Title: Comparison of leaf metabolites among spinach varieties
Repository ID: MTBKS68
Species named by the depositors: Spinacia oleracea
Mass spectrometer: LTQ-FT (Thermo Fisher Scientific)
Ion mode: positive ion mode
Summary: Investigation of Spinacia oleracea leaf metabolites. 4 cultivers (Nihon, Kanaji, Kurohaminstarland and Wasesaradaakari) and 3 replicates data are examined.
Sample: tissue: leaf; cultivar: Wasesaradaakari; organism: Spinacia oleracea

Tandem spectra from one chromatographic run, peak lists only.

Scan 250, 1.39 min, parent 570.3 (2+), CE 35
m/e | 482.7 | 491.8 | 506.1 | 539.5 | 541.5 | 561.5
rel. int. | 357 | 396 | 696 | 810 | 10000 | 1112

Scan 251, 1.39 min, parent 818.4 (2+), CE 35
m/e | 308.1 | 437.0 | 442.0 | 472.2 | 571.2 | 642.3 | 665.9 | 679.9 | 687.9 | 722.3 | 723.0 | 736.5 | 744.1 | 777.8 | 778.4 | 786.6 | 787.8 | 800.8 | 801.5 | 808.3 | 994.4 | 1065.4 | 1066.5 | 1136.6 | 1164.5 | 1165.7 | 1221.5 | 1222.6 | 1358.5 | 1359.6
rel. int. | 418 | 304 | 380 | 710 | 535 | 422 | 1685 | 5815 | 684 | 673 | 414 | 5703 | 1150 | 4343 | 1334 | 10000 | 329 | 962 | 980 | 507 | 895 | 1201 | 408 | 366 | 3958 | 1448 | 1671 | 522 | 699 | 385

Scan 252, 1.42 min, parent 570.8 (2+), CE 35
m/e | 408.4 | 483.0 | 491.9 | 505.9 | 539.4 | 541.5 | 542.4 | 561.3 | 562.0
rel. int. | 332 | 384 | 584 | 685 | 364 | 10000 | 870 | 693 | 831

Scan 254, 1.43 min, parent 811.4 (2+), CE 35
m/e | 308.2 | 538.4 | 666.3 | 680.2 | 680.9 | 722.8 | 723.5 | 728.0 | 736.8 | 737.4 | 788.5 | 793.2 | 794.0 | 995.5 | 1065.5 | 1066.4 | 1164.7 | 1165.5 | 1166.6 | 1221.4 | 1222.5
rel. int. | 321 | 312 | 2023 | 5273 | 1809 | 1805 | 320 | 784 | 10000 | 3840 | 2717 | 463 | 834 | 475 | 638 | 786 | 1271 | 2366 | 740 | 387 | 1115

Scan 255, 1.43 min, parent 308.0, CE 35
m/e | 175.0 | 180.1 | 202.0 | 208.1 | 209.2 | 244.1 | 245.1 | 266.0 | 280.0
rel. int. | 773 | 316 | 2754 | 634 | 942 | 9019 | 1294 | 4844 | 10000

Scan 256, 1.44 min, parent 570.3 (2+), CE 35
m/e | 449.0 | 483.0 | 491.8 | 506.0 | 539.4 | 541.5 | 561.3 | 561.9
rel. int. | 307 | 679 | 413 | 674 | 413 | 10000 | 870 | 465

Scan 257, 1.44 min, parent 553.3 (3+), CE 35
m/e | 425.9 | 451.3 | 457.1 | 460.8 | 468.2 | 473.9 | 481.6 | 489.8 | 498.2 | 528.1 | 529.5 | 532.1 | 533.2 | 533.9 | 538.7 | 541.7 | 542.7 | 547.5 | 575.2 | 576.0 | 583.5 | 621.9 | 631.7 | 632.3 | 633.0 | 668.2 | 676.4 | 677.6 | 681.7 | 690.5 | 691.5 | 701.4 | 702.6 | 733.1 | 746.9 | 747.6
rel. int. | 1456 | 1608 | 2452 | 1266 | 742 | 963 | 1016 | 1091 | 726 | 1062 | 835 | 765 | 926 | 1152 | 1166 | 4182 | 723 | 1064 | 2524 | 1544 | 808 | 2460 | 3228 | 2373 | 966 | 880 | 2537 | 1052 | 741 | 10000 | 1697 | 3000 | 921 | 3181 | 815 | 1348

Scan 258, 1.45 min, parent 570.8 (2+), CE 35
m/e | 408.4 | 440.4 | 449.5 | 482.8 | 492.0 | 506.0 | 539.6 | 541.3 | 542.0 | 561.5
rel. int. | 490 | 316 | 419 | 687 | 685 | 1069 | 1063 | 10000 | 9521 | 1805

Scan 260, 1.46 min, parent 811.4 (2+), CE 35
m/e | 665.9 | 666.5 | 680.2 | 681.0 | 722.7 | 728.0 | 736.7 | 737.5 | 788.2 | 788.9 | 793.6 | 801.7 | 1065.4 | 1066.5 | 1164.5 | 1165.6 | 1166.7 | 1221.5 | 1222.5
rel. int. | 573 | 1094 | 5137 | 1059 | 1622 | 480 | 10000 | 1646 | 1592 | 486 | 839 | 342 | 584 | 580 | 1011 | 1471 | 402 | 371 | 649

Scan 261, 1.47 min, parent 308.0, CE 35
m/e | 175.0 | 202.1 | 208.2 | 209.2 | 244.1 | 245.2 | 266.0 | 280.0
rel. int. | 784 | 2578 | 764 | 816 | 8394 | 1124 | 4460 | 10000

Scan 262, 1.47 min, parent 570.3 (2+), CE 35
m/e | 449.1 | 483.1 | 492.0 | 505.7 | 506.5 | 539.3 | 541.5 | 561.3 | 561.9
rel. int. | 364 | 727 | 540 | 515 | 337 | 525 | 10000 | 668 | 490

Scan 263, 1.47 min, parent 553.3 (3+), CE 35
m/e | 425.9 | 451.4 | 457.2 | 460.7 | 466.4 | 481.2 | 491.1 | 510.7 | 518.5 | 527.8 | 529.8 | 532.2 | 532.9 | 533.7 | 541.6 | 542.4 | 566.9 | 575.4 | 583.3 | 621.9 | 622.9 | 630.5 | 631.7 | 632.6 | 668.5 | 676.6 | 678.2 | 681.7 | 690.2 | 691.1 | 701.3 | 701.9 | 733.0 | 733.8 | 747.2 | 821.3
rel. int. | 3284 | 1790 | 1537 | 2852 | 3071 | 2307 | 2433 | 1365 | 1243 | 2228 | 1838 | 3198 | 1431 | 2729 | 2769 | 1368 | 2189 | 4619 | 1263 | 4163 | 1406 | 2112 | 5747 | 4204 | 2349 | 5029 | 1387 | 1738 | 10000 | 6313 | 1792 | 2156 | 3406 | 1218 | 2076 | 1331
